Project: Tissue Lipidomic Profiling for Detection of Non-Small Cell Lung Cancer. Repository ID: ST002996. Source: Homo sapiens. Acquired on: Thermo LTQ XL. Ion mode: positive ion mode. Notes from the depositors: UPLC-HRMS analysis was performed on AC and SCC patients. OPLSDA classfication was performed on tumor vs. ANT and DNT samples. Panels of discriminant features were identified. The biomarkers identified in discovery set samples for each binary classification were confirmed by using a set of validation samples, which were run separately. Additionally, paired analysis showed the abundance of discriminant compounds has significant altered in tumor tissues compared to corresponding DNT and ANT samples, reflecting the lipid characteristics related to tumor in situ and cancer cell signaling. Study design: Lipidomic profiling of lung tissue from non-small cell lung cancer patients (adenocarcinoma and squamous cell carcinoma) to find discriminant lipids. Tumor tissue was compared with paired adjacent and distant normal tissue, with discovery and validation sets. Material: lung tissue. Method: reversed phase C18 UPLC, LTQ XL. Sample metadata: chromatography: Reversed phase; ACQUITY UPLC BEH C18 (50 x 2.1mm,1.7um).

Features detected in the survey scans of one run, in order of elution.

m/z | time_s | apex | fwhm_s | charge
199.1023 | 666 | 1.5e4 | 24 | -
780.5832 | 666 | 1.5e4 | 17 | 1
273.5057 | 666 | 1.4e4 | 10 | -
794.5834 | 666 | 1.1e4 | 9 | -
429.2455 | 666 | 1.1e4 | 19 | -
605.5110 | 666 | 1.0e4 | 4 | -
787.6610 | 666 | 1.0e4 | 17 | -
791.6034 | 666 | 8.9e3 | 8 | -
790.4862 | 666 | 8.6e3 | 12 | -
860.5237 | 666 | 8.3e3 | 14 | -
965.7953 | 666 | 8.2e3 | 20 | -
241.4520 | 666 | 5.0e3 | 16 | -
790.4652 | 666 | 4.7e3 | 14 | -
834.5988 | 667 | 2.1e4 | 22 | 1
719.5619 | 667 | 1.7e4 | 9 | -
604.5036 | 667 | 4.9e3 | 14 | -
203.4081 | 667 | 4.8e3 | 21 | -
1229.8509 | 667 | 4.7e3 | 8 | -
604.5160 | 668 | 6.8e3 | 19 | -
718.6273 | 668 | 5.2e3 | 5 | -
813.5536 | 669 | 1.2e4 | 9 | -
203.1573 | 669 | 1.1e4 | 20 | -
790.4951 | 669 | 8.9e3 | 24 | -
813.6785 | 669 | 7.3e3 | 7 | -
767.5418 | 669 | 6.5e3 | 16 | -
618.1102 | 669 | 5.0e3 | 35 | -
759.6390 | 669 | 4.6e3 | 28 | -
1497.1108 | 670 | 3.4e4 | 16 | -
813.5952 | 670 | 2.2e4 | 4 | -
605.5249 | 670 | 1.0e4 | 17 | -
790.6376 | 670 | 8.5e3 | 13 | -
812.5262 | 670 | 8.0e3 | 15 | -
603.5057 | 670 | 7.7e3 | 5 | -
766.5753 | 670 | 6.8e3 | 23 | -
812.7402 | 670 | 6.4e3 | 6 | -
812.4755 | 670 | 6.2e3 | 16 | -
812.4919 | 670 | 6.0e3 | 10 | -
1499.1155 | 670 | 5.7e3 | 16 | -
1491.1138 | 670 | 5.2e3 | 15 | -
841.6419 | 670 | 5.0e3 | 18 | -
790.5999 | 671 | 2.4e4 | 31 | 1
744.5345 | 671 | 2.2e4 | 10 | -
197.2449 | 671 | 1.9e4 | 7 | -
751.5956 | 671 | 1.4e4 | 17 | -
812.7232 | 671 | 7.9e3 | 15 | -
791.5241 | 671 | 6.3e3 | 32 | -
744.5101 | 671 | 5.6e3 | 14 | -
523.6014 | 671 | 5.5e3 | 18 | -
790.6703 | 671 | 5.2e3 | 19 | -
686.5737 | 672 | 2.9e4 | 24 | 1
766.5370 | 672 | 1.2e4 | 16 | -
1492.1348 | 672 | 8.1e3 | 14 | 1
790.6131 | 672 | 6.8e3 | 12 | -
837.6753 | 672 | 4.9e3 | 21 | -
793.5701 | 673 | 4.4e4 | 41 | -
782.5714 | 673 | 1.6e4 | 24 | 1
199.1070 | 673 | 9.1e3 | 5 | -
603.4987 | 673 | 8.1e3 | 11 | -
790.5067 | 673 | 8.0e3 | 19 | -
605.5509 | 673 | 6.6e3 | 24 | -
774.5600 | 673 | 4.7e3 | 10 | -
522.5977 | 673 | 1.3e4 | 14 | -
847.6408 | 673 | 9.1e3 | 15 | -
812.7036 | 673 | 8.3e3 | 6 | -
790.6257 | 673 | 8.1e3 | 19 | -
603.5124 | 673 | 6.6e3 | 24 | -
606.5270 | 673 | 6.2e3 | 25 | -
718.5378 | 673 | 5.2e3 | 10 | -
850.6322 | 673 | 5.0e3 | 13 | -
744.4954 | 673 | 4.9e3 | 7 | -
812.5484 | 675 | 2.3e4 | 22 | -
813.6623 | 676 | 8.7e3 | 8 | -
655.4711 | 676 | 8.4e3 | 18 | 1
429.2485 | 676 | 5.4e3 | 29 | -
639.4970 | 677 | 2.0e4 | 18 | 1
846.6379 | 677 | 1.5e4 | 16 | -
747.5739 | 677 | 9.8e3 | 12 | -
772.6136 | 677 | 7.1e3 | 20 | -
603.5181 | 677 | 6.2e3 | 11 | -
197.6431 | 677 | 6.0e3 | 41 | -
777.6493 | 677 | 5.9e3 | 14 | -
605.5008 | 678 | 9.1e3 | 21 | -
791.6083 | 678 | 7.9e3 | 31 | -
1298.8431 | 678 | 5.0e3 | 14 | -
790.5121 | 679 | 8.9e3 | 29 | -
775.6316 | 679 | 5.0e3 | 13 | -
878.5534 | 680 | 1.2e4 | 37 | -
790.6122 | 680 | 1.1e4 | 21 | 1
826.6230 | 680 | 9.0e3 | 16 | -
720.5161 | 680 | 7.2e3 | 12 | -
1495.1881 | 680 | 6.6e3 | 8 | 1
1465.1388 | 680 | 6.5e3 | 15 | -
790.4737 | 680 | 6.3e3 | 14 | -
864.6490 | 681 | 5.2e4 | 20 | -
795.5946 | 681 | 8.6e3 | 12 | -
1490.1545 | 681 | 8.2e3 | 12 | 1
720.5270 | 681 | 7.7e3 | 14 | -
746.6940 | 681 | 6.4e3 | 14 | -
1297.8378 | 681 | 6.3e3 | 15 | -
720.6774 | 681 | 5.1e3 | 18 | -
790.5146 | 682 | 1.0e4 | 13 | -
720.5469 | 682 | 1.0e4 | 19 | 1
720.6444 | 682 | 7.7e3 | 13 | -
1440.1734 | 682 | 4.8e3 | 14 | -
747.6572 | 683 | 5.9e3 | 22 | -
746.5784 | 684 | 4.7e4 | 10 | -
746.6337 | 684 | 3.7e4 | 20 | 1
865.6521 | 684 | 3.4e4 | 17 | 1
790.5890 | 684 | 2.9e4 | 28 | -
721.6226 | 684 | 1.2e4 | 14 | 1
791.5357 | 684 | 1.2e4 | 29 | -
746.6700 | 684 | 1.2e4 | 22 | -
747.6479 | 684 | 1.1e4 | 21 | -
796.5857 | 684 | 9.1e3 | 26 | -
1492.2067 | 684 | 8.2e3 | 16 | -
634.5627 | 684 | 4.7e3 | 16 | -
665.5130 | 686 | 1.4e4 | 19 | 1
1466.1905 | 686 | 1.1e4 | 16 | 1
720.5359 | 686 | 8.3e3 | 13 | 1
186.6545 | 686 | 7.2e3 | 22 | -
606.5151 | 686 | 6.0e3 | 27 | -
720.5024 | 686 | 5.6e3 | 20 | -
180.1506 | 686 | 5.5e3 | 21 | -
723.6016 | 687 | 3.7e4 | 20 | 1
817.5786 | 687 | 3.5e4 | 46 | 1
720.5724 | 687 | 3.2e4 | 11 | -
790.5332 | 687 | 2.7e4 | 35 | -
720.6223 | 687 | 2.1e4 | 15 | -
768.5897 | 687 | 2.1e4 | 22 | 1
877.5501 | 687 | 2.0e4 | 43 | -
771.6385 | 687 | 1.9e4 | 19 | -
197.2467 | 687 | 1.6e4 | 8 | -
742.5751 | 687 | 1.3e4 | 19 | 1
813.5451 | 687 | 1.3e4 | 30 | -
1493.2128 | 687 | 1.1e4 | 10 | 1
804.5899 | 687 | 1.1e4 | 18 | 1
605.5015 | 687 | 1.0e4 | 9 | -
803.6641 | 687 | 9.3e3 | 21 | 1
791.5977 | 687 | 8.2e3 | 21 | -
681.4863 | 687 | 5.5e3 | 32 | -
790.4823 | 687 | 5.3e3 | 11 | -
797.5874 | 687 | 5.0e3 | 19 | -
882.5059 | 687 | 4.7e3 | 41 | -
747.6652 | 687 | 4.7e3 | 12 | -
746.6797 | 688 | 1.2e4 | 11 | 1
746.5380 | 688 | 1.0e4 | 15 | -
720.6588 | 688 | 9.0e3 | 8 | -
790.6311 | 688 | 7.7e3 | 22 | 1
720.5547 | 688 | 7.5e3 | 17 | 1
720.4779 | 688 | 4.8e3 | 8 | -
746.7401 | 689 | 5.1e3 | 7 | -
791.5414 | 690 | 7.5e3 | 5 | -
720.5247 | 690 | 5.3e3 | 4 | -
597.6017 | 691 | 7.0e3 | 14 | -
199.1033 | 693 | 6.8e3 | 19 | -
755.5794 | 694 | 4.9e4 | 17 | 1
812.5424 | 694 | 2.7e4 | 31 | -
746.6541 | 694 | 1.2e4 | 25 | -
746.6832 | 694 | 8.6e3 | 14 | -
764.5616 | 694 | 6.0e3 | 13 | -
746.5019 | 694 | 4.7e3 | 18 | -
799.6311 | 695 | 1.2e4 | 16 | -
524.5404 | 695 | 8.9e3 | 17 | 1
746.5290 | 695 | 5.9e3 | 10 | -
746.7310 | 695 | 4.8e3 | 10 | -
780.5927 | 696 | 2.6e4 | 17 | 1
842.5916 | 696 | 2.6e4 | 35 | 1
790.5895 | 696 | 1.9e4 | 5 | -
796.6536 | 696 | 7.2e3 | 16 | -
796.6639 | 696 | 4.7e3 | 10 | -
596.5984 | 697 | 1.6e4 | 15 | -
199.1060 | 699 | 8.1e3 | 12 | -
790.6376 | 699 | 6.4e3 | 4 | -
771.6111 | 700 | 3.7e4 | 20 | -
811.6697 | 700 | 3.6e4 | 22 | 1
584.5259 | 700 | 1.8e4 | 25 | 1
890.6639 | 700 | 1.5e4 | 22 | 1
1335.8531 | 700 | 1.1e4 | 17 | 1
1352.8809 | 700 | 1.1e4 | 19 | 1
1357.8353 | 700 | 8.0e3 | 21 | 1
675.6779 | 700 | 8.0e3 | 18 | -
740.5617 | 700 | 6.8e3 | 20 | 1
790.4956 | 700 | 5.7e3 | 15 | -
826.6335 | 700 | 5.4e3 | 22 | -
687.5773 | 701 | 1.8e4 | 17 | 1
796.5730 | 701 | 4.8e3 | 14 | -
790.5904 | 703 | 9.9e3 | 9 | -
406.3297 | 703 | 8.9e3 | 16 | -
686.5742 | 704 | 4.2e4 | 17 | -
550.5568 | 708 | 1.8e4 | 15 | 1
795.5740 | 709 | 2.7e4 | 19 | -
712.5894 | 709 | 2.3e4 | 17 | 1
775.6318 | 709 | 1.1e4 | 30 | 1
868.6067 | 709 | 6.4e3 | 43 | -
752.6615 | 709 | 5.4e3 | 21 | -
752.4362 | 709 | 4.9e3 | 19 | -
102.0912 | 710 | 3.1e4 | 87 | -
827.6651 | 710 | 2.8e4 | 18 | -
804.5755 | 710 | 1.3e4 | 29 | -
842.6723 | 710 | 1.0e4 | 15 | 1
